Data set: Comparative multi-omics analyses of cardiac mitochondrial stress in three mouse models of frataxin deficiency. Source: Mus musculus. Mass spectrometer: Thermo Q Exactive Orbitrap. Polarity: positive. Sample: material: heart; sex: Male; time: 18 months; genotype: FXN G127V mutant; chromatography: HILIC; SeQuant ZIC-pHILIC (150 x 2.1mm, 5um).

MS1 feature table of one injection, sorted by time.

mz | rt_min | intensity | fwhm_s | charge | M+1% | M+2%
153.033 | 10.28 | 5.9e4 | 10 | - | - | -
86.071 | 10.28 | 5.8e4 | 12 | - | - | -
147.055 | 10.28 | 5.7e4 | 14 | - | - | -
186.185 | 10.28 | 4.5e4 | 17 | - | - | -
177.124 | 10.28 | 4.2e4 | 7 | - | - | -
174.076 | 10.28 | 4.1e4 | 7 | - | - | -
150.078 | 10.28 | 3.9e4 | 7 | - | - | -
420.332 | 10.28 | 3.8e4 | 12 | - | - | -
107.070 | 10.28 | 3.8e4 | 15 | - | - | -
399.347 | 10.28 | 3.8e4 | 7 | - | - | -
114.058 | 10.28 | 2.9e4 | 9 | - | - | -
110.071 | 10.30 | 2.9e5 | 21 | 1 | 12 | 17
227.125 | 10.30 | 9.8e4 | 10 | - | - | -
337.100 | 10.30 | 9.5e4 | 6 | - | - | -
173.021 | 10.30 | 7.9e4 | 10 | - | - | -
72.081 | 10.30 | 7.0e4 | 12 | - | - | -
227.223 | 10.30 | 5.6e4 | 14 | - | - | -
227.061 | 10.30 | 5.6e4 | 20 | - | - | -
112.087 | 10.30 | 5.4e4 | 12 | - | - | -
251.185 | 10.30 | 5.2e4 | 15 | - | - | -
169.097 | 10.30 | 5.1e4 | 15 | - | - | -
163.050 | 10.30 | 4.8e4 | 15 | - | - | -
100.039 | 10.30 | 4.3e4 | 22 | - | - | -
172.116 | 10.30 | 4.3e4 | 10 | - | - | -
329.005 | 10.30 | 4.1e4 | 12 | - | - | -
327.008 | 10.30 | 3.8e4 | 14 | - | - | -
184.073 | 10.30 | 3.5e4 | 9 | - | - | -
308.091 | 10.30 | 2.6e4 | 9 | - | - | -
146.165 | 10.32 | 2.7e5 | 15 | - | - | -
235.042 | 10.32 | 2.5e5 | 11 | - | - | -
465.100 | 10.32 | 1.8e5 | 4 | - | - | -
273.018 | 10.32 | 1.4e5 | 7 | - | - | -
282.118 | 10.32 | 1.3e5 | 12 | - | - | -
189.123 | 10.32 | 1.1e5 | 11 | - | - | -
156.084 | 10.32 | 1.1e5 | 5 | - | - | -
400.029 | 10.32 | 7.3e4 | 4 | - | - | -
166.098 | 10.32 | 6.8e4 | 15 | - | - | -
525.045 | 10.32 | 6.1e4 | 12 | - | - | -
137.059 | 10.32 | 5.3e4 | 11 | - | - | -
145.097 | 10.32 | 5.2e4 | 10 | - | - | -
134.071 | 10.32 | 5.0e4 | 10 | - | - | -
513.126 | 10.32 | 4.9e4 | 6 | - | - | -
152.057 | 10.32 | 4.4e4 | 11 | - | - | -
348.070 | 10.32 | 4.1e4 | 10 | - | - | -
225.196 | 10.32 | 3.9e4 | 14 | - | - | -
163.116 | 10.32 | 3.8e4 | 7 | - | - | -
167.093 | 10.32 | 3.8e4 | 6 | - | - | -
180.066 | 10.32 | 3.6e4 | 14 | - | - | -
224.088 | 10.32 | 3.5e4 | 14 | - | - | -
485.071 | 10.34 | 2.5e5 | 10 | - | - | -
413.998 | 10.34 | 2.3e5 | 20 | - | - | -
204.123 | 10.34 | 2.0e5 | 22 | - | - | -
610.086 | 10.34 | 1.7e5 | 7 | - | - | -
229.155 | 10.34 | 1.6e5 | 21 | - | - | -
775.074 | 10.34 | 1.4e5 | 5 | - | - | -
395.025 | 10.34 | 1.3e5 | 8 | - | - | -
158.165 | 10.34 | 1.2e5 | 12 | - | - | -
735.100 | 10.34 | 1.0e5 | 11 | - | - | -
246.181 | 10.34 | 9.8e4 | 11 | - | - | -
160.133 | 10.34 | 9.6e4 | 17 | - | - | -
758.221 | 10.34 | 8.1e4 | 7 | - | - | -
252.144 | 10.34 | 8.1e4 | 23 | - | - | -
195.123 | 10.34 | 6.8e4 | 10 | - | - | -
165.114 | 10.34 | 6.4e4 | 11 | - | - | -
184.046 | 10.34 | 6.3e4 | 16 | - | - | -
239.139 | 10.34 | 6.1e4 | 12 | - | - | -
507.121 | 10.34 | 5.6e4 | 7 | - | - | -
358.197 | 10.34 | 5.2e4 | 12 | - | - | -
164.136 | 10.34 | 5.2e4 | 7 | - | - | -
168.066 | 10.34 | 5.1e4 | 7 | - | - | -
182.093 | 10.34 | 4.9e4 | 10 | - | - | -
203.126 | 10.34 | 3.8e4 | 14 | - | - | -
153.102 | 10.34 | 3.6e4 | 7 | - | - | -
142.061 | 10.34 | 3.6e4 | 11 | - | - | -
229.118 | 10.34 | 3.5e4 | 7 | - | - | -
106.086 | 10.34 | 3.5e4 | 10 | - | - | -
398.021 | 10.36 | 1.3e5 | 13 | - | - | -
249.110 | 10.36 | 1.2e5 | 9 | - | - | -
259.092 | 10.36 | 9.6e4 | 7 | - | - | -
144.102 | 10.36 | 9.3e4 | 11 | - | - | -
99.055 | 10.36 | 8.4e4 | 17 | - | - | -
167.082 | 10.36 | 8.2e4 | 16 | - | - | -
264.108 | 10.36 | 7.9e4 | 10 | - | - | -
92.016 | 10.36 | 7.7e4 | 13 | - | - | -
131.118 | 10.36 | 7.1e4 | 12 | - | - | -
182.081 | 10.36 | 6.7e4 | 14 | - | - | -
218.102 | 10.36 | 6.0e4 | 16 | - | - | -
860.114 | 10.36 | 5.8e4 | 6 | - | - | -
117.066 | 10.36 | 5.2e4 | 17 | - | - | -
162.055 | 10.36 | 4.8e4 | 15 | - | - | -
204.995 | 10.36 | 4.7e4 | 9 | - | - | -
161.092 | 10.36 | 4.0e4 | 5 | - | - | -
100.112 | 10.38 | 7.3e4 | 16 | - | - | -
213.160 | 10.38 | 7.0e4 | 25 | - | - | -
103.087 | 10.38 | 6.5e4 | 16 | - | - | -
322.107 | 10.38 | 5.7e4 | 10 | - | - | -
167.040 | 10.40 | 1.6e5 | 6 | - | - | -
127.062 | 10.40 | 9.8e4 | 20 | - | - | -
171.138 | 10.40 | 8.3e4 | 10 | - | - | -
152.082 | 10.40 | 7.6e4 | 15 | - | - | -
199.119 | 10.40 | 6.1e4 | 10 | - | - | -
198.124 | 10.40 | 5.8e4 | 10 | - | - | -
287.049 | 10.42 | 2.2e5 | 18 | - | - | -
349.118 | 10.42 | 1.9e5 | 6 | - | - | -
252.108 | 10.42 | 1.6e5 | 6 | - | - | -
630.075 | 10.42 | 1.5e5 | 14 | - | - | -
648.063 | 10.42 | 1.4e5 | 8 | - | - | -
225.124 | 10.42 | 1.1e5 | 15 | - | - | -
270.010 | 10.42 | 1.1e5 | 18 | - | - | -
304.176 | 10.42 | 1.0e5 | 17 | - | - | -
116.143 | 10.42 | 8.0e4 | 23 | - | - | -
161.071 | 10.42 | 7.2e4 | 20 | - | - | -
118.065 | 10.42 | 5.4e4 | 12 | - | - | -
634.593 | 10.42 | 3.7e4 | 6 | - | - | -
126.041 | 10.44 | 1.7e5 | 19 | - | - | -
884.624 | 10.44 | 1.6e5 | 8 | 1 | 62 | -
174.128 | 10.44 | 1.6e5 | 68 | - | - | -
447.347 | 10.44 | 1.4e5 | 13 | - | - | -
229.228 | 10.44 | 1.4e5 | 8 | - | - | -
279.093 | 10.44 | 1.2e5 | 12 | - | - | -
179.064 | 10.44 | 1.1e5 | 29 | - | - | -
89.071 | 10.44 | 1.1e5 | 11 | - | - | -
111.055 | 10.46 | 2.8e5 | 480 | - | - | -
697.102 | 10.46 | 2.4e5 | 9 | 2 | 51 | -
698.101 | 10.46 | 1.9e5 | 8 | - | - | -
152.071 | 10.46 | 1.9e5 | 26 | - | - | -
314.032 | 10.46 | 1.7e5 | 21 | - | - | -
144.048 | 10.46 | 1.6e5 | 15 | - | - | -
171.095 | 10.46 | 1.4e5 | 58 | - | - | -
169.080 | 10.46 | 1.4e5 | 7 | - | - | -
190.050 | 10.46 | 1.1e5 | 24 | - | - | -
823.114 | 10.46 | 1.1e5 | 5 | - | - | -
168.045 | 10.48 | 2.2e5 | 11 | - | - | -
830.630 | 10.48 | 1.3e5 | 8 | 1 | 39 | -
822.117 | 10.48 | 1.2e5 | 4 | - | - | -
688.588 | 10.48 | 1.1e5 | 7 | - | - | -
122.096 | 10.48 | 1.1e5 | 55 | - | - | -
380.042 | 10.48 | 6.3e4 | 8 | - | - | -
110.007 | 10.48 | 4.2e4 | 12 | - | - | -
330.010 | 10.50 | 2.7e5 | 28 | - | - | -
190.119 | 10.50 | 2.4e5 | 5 | - | - | -
147.090 | 10.50 | 2.3e5 | 18 | - | - | -
147.065 | 10.50 | 2.3e5 | 14 | - | - | -
144.046 | 10.50 | 2.2e5 | 14 | - | - | -
102.066 | 10.50 | 2.0e5 | 33 | - | - | -
189.031 | 10.50 | 1.5e5 | 17 | - | - | -
136.022 | 10.50 | 1.3e5 | 9 | - | - | -
255.028 | 10.50 | 7.7e4 | 7 | - | - | -
768.622 | 10.50 | 5.8e4 | 14 | - | - | -
273.094 | 10.50 | 5.7e4 | 11 | - | - | -
774.147 | 10.52 | 2.4e5 | 15 | - | - | -
96.044 | 10.52 | 1.6e5 | 14 | - | - | -
831.130 | 10.52 | 5.9e4 | 12 | 2 | 87 | -
85.052 | 10.52 | 4.4e4 | 13 | - | - | -
832.241 | 10.52 | 4.2e4 | 13 | - | - | -
131.047 | 10.54 | 2.9e5 | 19 | - | - | -
239.081 | 10.54 | 1.4e5 | 13 | - | - | -
131.163 | 10.54 | 1.0e5 | 52 | - | - | -
75.031 | 10.54 | 6.2e4 | 12 | - | - | -
505.058 | 10.56 | 1.6e5 | 9 | - | - | -
810.133 | 10.56 | 1.3e5 | 8 | - | - | -
130.056 | 10.58 | 2.5e5 | 15 | - | - | -
125.997 | 10.58 | 1.6e5 | 6 | - | - | -
345.078 | 10.58 | 5.7e4 | 15 | - | - | -
793.204 | 10.58 | 5.4e4 | 13 | - | - | -
290.135 | 10.58 | 4.4e4 | 11 | - | - | -
258.064 | 10.60 | 1.8e5 | 13 | - | - | -
85.048 | 10.60 | 1.5e5 | 8 | - | - | -
161.071 | 10.60 | 1.4e5 | 11 | - | - | -
260.135 | 10.60 | 1.3e5 | 11 | - | - | -
228.232 | 10.60 | 1.2e5 | 26 | - | - | -
127.050 | 10.60 | 7.4e4 | 419 | - | - | -
668.189 | 10.60 | 5.8e4 | 8 | - | - | -
71.902 | 10.60 | 3.8e4 | 12 | - | - | -
240.054 | 10.62 | 2.3e5 | 13 | - | - | -
141.066 | 10.62 | 1.5e5 | 51 | - | - | -
959.672 | 10.62 | 1.0e5 | 9 | 2 | 69 | -
76.076 | 10.62 | 5.3e4 | 31 | - | - | -
392.288 | 10.64 | 1.5e5 | 11 | - | - | -
128.107 | 10.64 | 1.4e5 | 45 | - | - | -
186.185 | 10.64 | 1.2e5 | 11 | - | - | -
310.114 | 10.64 | 1.1e5 | 8 | - | - | -
80.049 | 10.64 | 9.3e4 | 20 | - | - | -
758.222 | 10.64 | 8.6e4 | 5 | - | - | -
162.055 | 10.64 | 8.0e4 | 12 | - | - | -
126.003 | 10.64 | 7.8e4 | 8 | - | - | -
225.196 | 10.64 | 7.2e4 | 18 | - | - | -
245.107 | 10.64 | 4.4e4 | 29 | - | - | -
195.032 | 10.65 | 1.8e5 | 18 | - | - | -
140.002 | 10.65 | 1.5e5 | 56 | - | - | -
310.038 | 10.65 | 1.2e5 | 17 | - | - | -
185.165 | 10.65 | 1.2e5 | 11 | - | - | -
208.075 | 10.65 | 1.1e5 | 39 | - | - | -
294.061 | 10.65 | 9.4e4 | 12 | - | - | -
116.143 | 10.65 | 9.1e4 | 10 | - | - | -
100.051 | 10.65 | 8.8e4 | 28 | - | - | -
536.166 | 10.65 | 8.7e4 | 13 | - | - | -
117.102 | 10.65 | 7.3e4 | 31 | - | - | -
86.060 | 10.67 | 2.3e5 | 17 | - | - | -
146.165 | 10.67 | 1.7e5 | 28 | - | - | -
